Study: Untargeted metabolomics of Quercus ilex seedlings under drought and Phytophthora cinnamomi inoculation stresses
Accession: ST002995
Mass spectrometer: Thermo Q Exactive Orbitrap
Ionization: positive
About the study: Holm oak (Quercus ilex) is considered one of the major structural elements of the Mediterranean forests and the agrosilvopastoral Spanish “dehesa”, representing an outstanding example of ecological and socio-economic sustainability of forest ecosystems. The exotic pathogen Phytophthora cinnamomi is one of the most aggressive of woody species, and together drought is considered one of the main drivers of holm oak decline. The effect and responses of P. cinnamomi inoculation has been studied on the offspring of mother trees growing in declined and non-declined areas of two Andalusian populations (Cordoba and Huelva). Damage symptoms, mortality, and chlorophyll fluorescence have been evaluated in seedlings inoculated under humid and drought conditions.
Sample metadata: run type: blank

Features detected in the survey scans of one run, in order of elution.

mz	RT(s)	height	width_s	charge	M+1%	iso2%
90.986	793	1.1e6	3	-	-	-
171.950	793	5.8e5	2	-	-	-
275.998	793	5.4e5	3	-	-	-
152.960	793	4.4e5	1	-	-	-
173.947	793	4.4e5	2	-	-	-
174.938	793	4.2e5	3	-	-	-
156.953	794	2.0e6	2	-	-	-
162.950	794	1.9e6	5	-	-	-
123.013	794	1.8e6	3	-	-	-
230.962	794	1.3e6	3	-	-	-
258.026	794	1.2e6	3	-	-	-
166.002	794	1.2e6	3	-	-	-
232.972	794	1.1e6	6	-	-	-
247.015	794	1.1e6	3	-	-	-
233.147	794	1.0e6	3	-	-	-
122.929	794	9.4e5	7	-	-	-
244.994	794	8.3e5	3	-	-	-
138.983	794	8.1e5	2	-	-	-
320.948	794	7.1e5	2	-	-	-
241.972	794	5.5e5	3	-	-	-
131.930	794	5.2e5	2	-	-	-
220.906	794	5.2e5	2	-	-	-
277.020	794	4.6e5	2	-	-	-
80.948	794	4.4e5	1	-	-	-
244.010	794	3.7e5	2	-	-	-
153.958	794	3.7e5	1	-	-	-
165.953	794	9.3e5	9	-	-	-
166.945	794	6.9e5	2	-	-	-
148.997	794	6.9e5	2	-	-	-
220.992	794	4.1e5	2	-	-	-
171.009	794	3.8e5	1	-	-	-
96.962	795	7.2e5	3	-	-	-
127.956	795	3.0e5	4	-	-	-
162.009	795	2.7e5	5	-	-	-
214.928	795	6.7e5	8	-	-	-
162.991	795	1.9e6	2	-	-	-
247.929	795	3.9e5	3	-	-	-
150.006	795	3.7e5	5	-	-	-
272.907	795	3.7e5	2	-	-	-
163.983	795	3.6e5	1	-	-	-
132.903	795	3.5e5	3	-	-	-
252.917	795	2.6e5	4	-	-	-
190.014	795	2.6e5	3	-	-	-
182.902	796	1.3e6	8	-	-	-
294.942	796	8.4e5	3	-	-	-
156.042	796	5.3e5	2	-	-	-
302.936	796	3.8e5	3	-	-	-
246.943	796	3.5e5	2	-	-	-
182.032	796	3.4e5	7	-	-	-
305.918	796	3.0e5	4	-	-	-
310.914	796	8.0e5	4	-	-	-
190.004	796	7.2e5	10	-	-	-
303.921	796	6.5e5	6	-	-	-
230.889	796	5.3e5	3	-	-	-
196.011	796	4.8e5	17	-	-	-
199.937	796	3.8e5	8	-	-	-
228.978	796	2.3e5	2	-	-	-
297.927	796	2.2e5	3	-	-	-
293.934	796	9.7e5	7	-	-	-
278.888	796	9.5e5	5	-	-	-
148.002	796	8.8e5	10	-	-	-
314.887	796	6.4e5	6	-	-	-
140.068	796	5.9e5	3	-	-	-
292.924	796	3.8e5	12	-	-	-
160.180	796	3.8e5	2	-	-	-
224.034	796	3.2e5	2	-	-	-
181.001	796	3.0e5	4	-	-	-
135.992	796	2.9e5	5	-	-	-
116.963	796	2.9e5	4	-	-	-
143.999	796	1.8e6	9	-	-	-
118.974	796	9.0e5	5	-	-	-
286.882	796	4.4e5	4	-	-	-
288.879	796	2.8e5	3	-	-	-
83.085	796	2.3e5	3	-	-	-
157.978	797	1.7e6	13	-	-	-
118.975	797	1.1e6	3	-	-	-
176.024	797	8.6e5	7	-	-	-
183.027	797	8.3e5	7	-	-	-
150.999	797	8.3e5	6	-	-	-
150.998	797	7.6e5	2	-	-	-
132.954	797	5.9e5	2	-	-	-
98.985	797	5.0e5	2	-	-	-
129.995	797	3.9e5	11	-	-	-
118.983	797	7.4e5	7	-	-	-
265.939	797	4.1e5	8	-	-	-
201.008	797	4.0e5	9	-	-	-
261.908	797	3.0e5	6	-	-	-
163.969	797	7.3e5	3	-	-	-
227.974	797	4.4e5	18	-	-	-
161.998	797	3.7e5	3	-	-	-
219.020	797	3.0e5	9	-	-	-
161.914	797	2.9e5	3	-	-	-
113.023	797	2.6e5	2	-	-	-
117.971	798	1.2e6	31	-	-	-
161.001	798	3.2e5	6	-	-	-
263.901	798	4.1e5	12	-	-	-
180.979	798	4.0e5	11	-	-	-
215.959	798	3.2e5	10	-	-	-
308.935	798	2.6e5	5	-	-	-
173.991	798	9.5e5	9	-	-	-
347.899	798	7.7e5	10	-	-	-
163.992	798	4.5e5	10	-	-	-
440.813	798	2.4e5	3	-	-	-
203.007	798	2.2e5	3	-	-	-
171.993	799	1.8e6	6	-	-	-
345.905	799	5.1e5	7	-	-	-
330.859	799	4.7e5	11	-	-	-
132.963	799	4.2e5	9	-	-	-
260.000	799	3.4e5	6	-	-	-
211.953	799	2.7e5	8	-	-	-
199.004	799	1.4e6	6	-	-	-
113.000	799	9.7e5	20	-	-	-
118.983	799	6.8e5	5	-	-	-
201.002	799	6.3e5	7	-	-	-
207.966	799	5.9e5	19	-	-	-
256.944	799	3.9e5	8	-	-	-
298.960	799	3.3e5	9	-	-	-
315.872	799	2.8e5	4	-	-	-
279.946	799	2.2e5	3	-	-	-
96.953	799	3.3e5	9	-	-	-
173.977	800	1.6e6	9	-	-	-
139.953	800	1.0e6	8	-	-	-
281.911	800	9.0e5	13	-	-	-
302.922	800	3.3e5	3	-	-	-
256.974	800	2.5e5	5	-	-	-
220.890	800	2.5e5	2	-	-	-
107.028	800	7.9e5	11	-	-	-
233.000	800	7.2e5	13	-	-	-
239.992	800	3.1e5	8	-	-	-
116.963	800	2.4e5	2	-	-	-
115.038	800	2.3e5	5	-	-	-
165.981	800	1.2e6	24	-	-	-
197.003	800	9.1e5	11	-	-	-
94.955	800	7.8e5	10	-	-	-
257.959	800	5.3e5	13	-	-	-
245.979	800	4.5e5	12	-	-	-
85.945	800	3.2e5	26	-	-	-
136.995	800	2.4e5	5	-	-	-
158.997	801	1.4e6	29	-	-	-
398.862	801	1.3e6	10	-	-	-
166.012	801	3.9e5	12	-	-	-
344.895	801	3.3e5	11	-	-	-
251.909	801	3.2e5	10	-	-	-
251.924	801	3.0e5	12	-	-	-
103.955	801	1.8e6	21	-	-	-
223.997	801	7.7e5	25	-	-	-
223.950	801	4.4e5	9	-	-	-
208.023	801	3.5e5	6	-	-	-
169.015	801	3.5e5	9	-	-	-
138.994	801	2.8e5	2	-	-	-
163.970	801	1.0e6	17	-	-	-
272.917	801	8.5e5	15	-	-	-
266.934	801	8.3e5	14	-	-	-
245.985	801	7.3e5	15	-	-	-
309.907	801	4.6e5	15	-	-	-
148.953	801	3.9e5	14	-	-	-
356.899	801	2.5e5	3	-	-	-
190.989	801	5.0e5	4	-	-	-
192.932	801	2.5e5	4	-	-	-
163.969	802	1.0e6	13	-	-	-
118.975	802	7.4e5	7	-	-	-
175.032	802	6.5e5	14	-	-	-
117.991	802	4.8e5	8	-	-	-
114.055	802	2.7e5	3	-	-	-
157.963	802	2.6e5	14	-	-	-
178.992	802	2.5e5	3	-	-	-
138.989	802	2.4e5	3	-	-	-
213.952	802	1.2e6	17	-	-	-
141.951	802	5.5e5	9	-	-	-
244.878	802	3.4e5	13	-	-	-
147.984	802	3.2e5	4	-	-	-
244.950	802	4.9e5	24	-	-	-
101.939	802	4.4e5	29	-	-	-
148.996	802	3.1e5	7	-	-	-
163.982	803	5.8e5	18	-	-	-
118.983	803	5.7e5	8	-	-	-
173.035	803	5.3e5	13	-	-	-
375.851	803	4.0e5	11	-	-	-
115.039	803	3.5e5	3	-	-	-
151.011	803	3.3e5	4	-	-	-
280.162	803	2.8e5	6	-	-	-
137.990	803	7.8e5	19	-	-	-
361.878	803	5.0e5	12	-	-	-
173.036	803	4.0e5	17	-	-	-
136.985	803	3.7e5	1	-	-	-
126.042	803	3.6e5	17	-	-	-
280.911	803	2.7e5	18	-	-	-
153.911	803	2.3e5	3	-	-	-
134.994	804	1.9e6	19	-	-	-
137.993	804	7.5e5	20	-	-	-
190.989	804	7.5e5	4	-	-	-
183.921	804	6.3e5	20	-	-	-
112.966	804	6.3e5	22	-	-	-
145.985	804	6.2e5	16	-	-	-
105.953	804	6.0e5	14	-	-	-
333.883	804	4.5e5	14	-	-	-
412.841	804	4.5e5	15	-	-	-
237.929	804	2.6e5	7	-	-	-
222.112	804	2.1e5	4	-	-	-
464.813	804	4.5e5	13	-	-	-
324.888	804	3.9e5	17	-	-	-
115.038	804	3.6e5	3	-	-	-
381.823	804	3.2e5	19	-	-	-
329.851	804	2.9e5	20	-	-	-
249.872	804	2.4e5	18	-	-	-
141.002	804	1.7e6	23	-	-	-
203.007	804	3.1e5	5	-	-	-
138.994	804	2.2e5	4	-	-	-
174.032	805	2.2e6	17	-	-	-
304.929	805	9.5e5	31	-	-	-
218.984	805	7.1e5	28	-	-	-
332.875	805	7.0e5	19	-	-	-
237.983	805	5.7e5	19	-	-	-
185.937	805	5.0e5	22	-	-	-
143.998	805	4.2e5	4	-	-	-
446.779	805	3.2e5	10	-	-	-
239.978	805	3.1e5	18	-	-	-
181.002	805	3.0e5	11	-	-	-
370.880	805	2.9e5	34	-	-	-
311.936	805	2.7e5	6	-	-	-
195.011	805	2.5e5	2	-	-	-
233.958	805	9.2e5	28	-	-	-
259.958	805	5.1e5	6	-	-	-
413.849	805	4.3e5	12	-	-	-
384.846	805	4.0e5	17	-	-	-
104.107	805	3.3e5	19	-	-	-
433.794	805	3.0e5	17	-	-	-
589.753	805	2.6e5	3	-	-	-
108.976	805	2.4e5	3	-	-	-
195.044	805	2.3e5	5	-	-	-
199.937	805	2.3e5	2	-	-	-
100.075	805	2.3e5	2	-	-	-
323.880	806	6.2e5	18	-	-	-
240.976	806	3.8e5	20	-	-	-
129.054	806	3.7e5	13	-	-	-
162.984	806	2.7e5	6	-	-	-
132.963	806	2.6e5	2	-	-	-
157.086	806	2.2e5	11	-	-	-
172.036	806	2.8e5	6	-	-	-
152.903	807	4.5e5	22	-	-	-
98.981	807	4.4e5	20	-	-	-
104.070	807	2.4e5	4	-	-	-
360.870	807	5.1e5	19	-	-	-
178.992	807	3.1e5	19	-	-	-
161.001	807	2.9e5	34	-	-	-
80.973	807	2.4e5	4	-	-	-
379.875	808	5.7e5	16	-	-	-
236.984	808	5.4e5	17	-	-	-
115.039	808	5.1e5	4	-	-	-
106.979	808	3.2e5	29	-	-	-
280.162	808	2.8e5	5	-	-	-
208.023	808	2.8e5	7	-	-	-
324.216	808	2.2e5	4	-	-	-
348.857	808	8.8e5	58	-	-	-
228.939	808	6.4e5	23	-	-	-
220.906	808	2.6e5	4	-	-	-
271.909	808	9.2e5	24	-	-	-
280.904	808	4.4e5	25	-	-	-
275.969	808	4.3e5	19	-	-	-
308.899	808	3.9e5	27	-	-	-
129.054	808	3.6e5	7	-	-	-
270.955	808	3.0e5	25	-	-	-
217.106	808	2.8e5	2	-	-	-
156.952	808	2.5e5	5	-	-	-
153.911	808	2.4e5	4	-	-	-
163.075	809	2.6e5	5	-	-	-
148.097	809	2.3e5	6	-	-	-
203.016	809	2.3e5	42	-	-	-
133.966	809	1.2e6	45	-	-	-
101.976	809	3.5e5	22	-	-	-
118.984	809	3.5e5	9	-	-	-
111.023	810	1.4e6	5	-	-	-
102.947	810	5.8e5	27	-	-	-
228.232	810	2.4e5	5	-	-	-
129.955	810	3.1e5	28	-	-	-
143.994	810	3.0e5	30	-	-	-
311.936	810	2.6e5	3	-	-	-
179.992	811	1.1e6	44	-	-	-
327.904	811	4.3e5	21	-	-	-
190.989	811	6.7e5	6	-	-	-
115.039	811	5.1e5	4	-	-	-
150.006	811	2.4e5	2	-	-	-
111.023	811	1.6e6	2	-	-	-
175.997	812	9.7e5	38	-	-	-
188.007	812	3.2e5	46	-	-	-
143.034	812	2.1e5	2	-	-	-
182.991	812	4.8e5	31	-	-	-
163.970	812	8.1e5	18	-	-	-
102.968	813	1.1e6	42	-	-	-
250.880	813	5.3e5	63	-	-	-
105.964	813	4.5e5	34	-	-	-
108.081	813	2.5e5	2	-	-	-
118.983	813	2.5e5	2	-	-	-
217.106	813	2.2e5	4	-	-	-
184.989	813	5.3e5	43	-	-	-
132.954	813	3.1e5	6	-	-	-
105.966	813	2.5e5	21	-	-	-
166.012	813	2.5e5	6	-	-	-
221.117	813	2.4e5	5	-	-	-
123.964	814	6.4e5	42	-	-	-
115.039	814	5.5e5	2	-	-	-
129.054	814	4.4e5	6	-	-	-
111.023	814	1.8e6	3	-	-	-
290.913	814	3.0e5	55	-	-	-
163.050	814	2.1e5	6	-	-	-
222.968	815	2.5e5	6	-	-	-
311.936	815	2.2e5	6	-	-	-
196.913	815	2.8e5	19	-	-	-
135.080	815	2.2e5	4	-	-	-
202.940	815	1.4e6	47	-	-	-
259.964	815	4.8e5	44	-	-	-
80.973	815	2.8e5	14	-	-	-
201.023	816	9.9e5	55	-	-	-
163.983	816	7.0e5	13	-	-	-
186.012	816	4.5e5	56	-	-	-
275.933	816	2.5e5	72	-	-	-
151.075	816	2.4e5	2	-	-	-
148.097	816	2.3e5	29	-	-	-
243.943	817	2.0e6	54	-	-	-
227.932	818	6.4e5	55	-	-	-
158.963	818	3.4e5	8	-	-	-
197.901	818	3.2e5	79	-	-	-
346.854	818	2.7e5	35	-	-	-
133.049	818	2.5e5	24	-	-	-
136.075	818	2.2e5	4	-	-	-
111.055	818	2.4e5	2	-	-	-
217.106	818	2.3e5	7	-	-	-
132.954	819	2.3e5	3	-	-	-
115.039	819	5.7e5	5	-	-	-
213.959	819	4.1e5	45	-	-	-
221.117	820	2.4e5	3	-	-	-
227.200	820	2.4e5	14	-	-	-
151.075	820	2.4e5	4	-	-	-
189.976	820	2.5e5	61	-	-	-
446.834	820	2.3e5	18	-	-	-
161.010	821	1.0e6	54	-	-	-
206.953	821	9.2e5	64	-	-	-
201.002	821	2.3e5	3	-	-	-
191.934	821	2.3e5	11	-	-	-
115.039	821	5.6e5	2	-	-	-
217.106	821	2.6e5	6	-	-	-
249.872	822	2.4e5	6	-	-	-
347.849	823	5.4e5	57	-	-	-
259.147	823	2.2e5	4	-	-	-
168.983	823	2.2e5	6	-	-	-
89.940	823	2.1e5	5	-	-	-
183.032	824	2.4e5	22	-	-	-
371.100	824	2.2e5	3	-	-	-
381.823	825	2.3e5	9	-	-	-
227.956	825	2.2e5	4	-	-	-
129.054	826	4.2e5	13	-	-	-
163.956	826	2.2e5	2	-	-	-
217.106	826	2.2e5	2	-	-	-
176.091	827	2.4e5	20	-	-	-
222.968	828	2.3e5	48	-	-	-
163.971	828	7.6e5	13	-	-	-
132.954	828	2.6e5	2	-	-	-
165.075	829	2.9e5	5	-	-	-
89.940	830	2.2e5	6	-	-	-
211.075	831	3.6e5	1	-	-	-
147.044	831	2.9e5	3	-	-	-
133.065	831	2.2e5	2	-	-	-
129.054	831	4.6e5	9	-	-	-
100.075	831	2.3e5	29	-	-	-
163.984	832	4.9e5	32	-	-	-
114.967	832	2.2e5	2	-	-	-
128.070	833	2.2e5	19	-	-	-
217.106	834	2.6e5	2	-	-	-
259.147	834	2.3e5	12	-	-	-
163.987	834	4.6e5	5	-	-	-
171.996	835	2.8e5	21	-	-	-
98.987	835	3.6e5	12	-	-	-
165.075	835	2.3e5	2	-	-	-
161.973	836	2.5e5	63	-	-	-
173.992	837	2.7e5	10	-	-	-
143.997	838	3.4e5	6	-	-	-
143.997	840	3.6e5	4	-	-	-
165.075	840	2.4e5	5	-	-	-
163.987	842	3.6e5	6	-	-	-
143.997	843	3.6e5	7	-	-	-
214.923	844	2.4e5	10	-	-	-
446.834	845	2.4e5	36	-	-	-
163.987	846	2.9e5	8	-	-	-
134.996	847	1.3e6	28	-	-	-
309.893	847	2.2e5	41	-	-	-
191.934	847	2.3e5	60	-	-	-
189.000	847	2.2e5	7	-	-	-
165.075	848	3.0e5	9	-	-	-
133.049	848	2.1e5	32	-	-	-
346.854	849	2.2e5	23	-	-	-
146.994	850	2.8e5	56	-	-	-
213.940	850	2.2e5	60	-	-	-
158.976	851	2.9e5	38	-	-	-
182.990	852	2.1e5	20	-	-	-
171.922	852	2.1e5	42	-	-	-
267.883	853	3.0e5	51	-	-	-
145.997	853	2.7e5	60	-	-	-
223.063	853	2.3e5	58	-	-	-
213.922	853	2.2e5	25	-	-	-
294.883	854	2.5e5	73	-	-	-
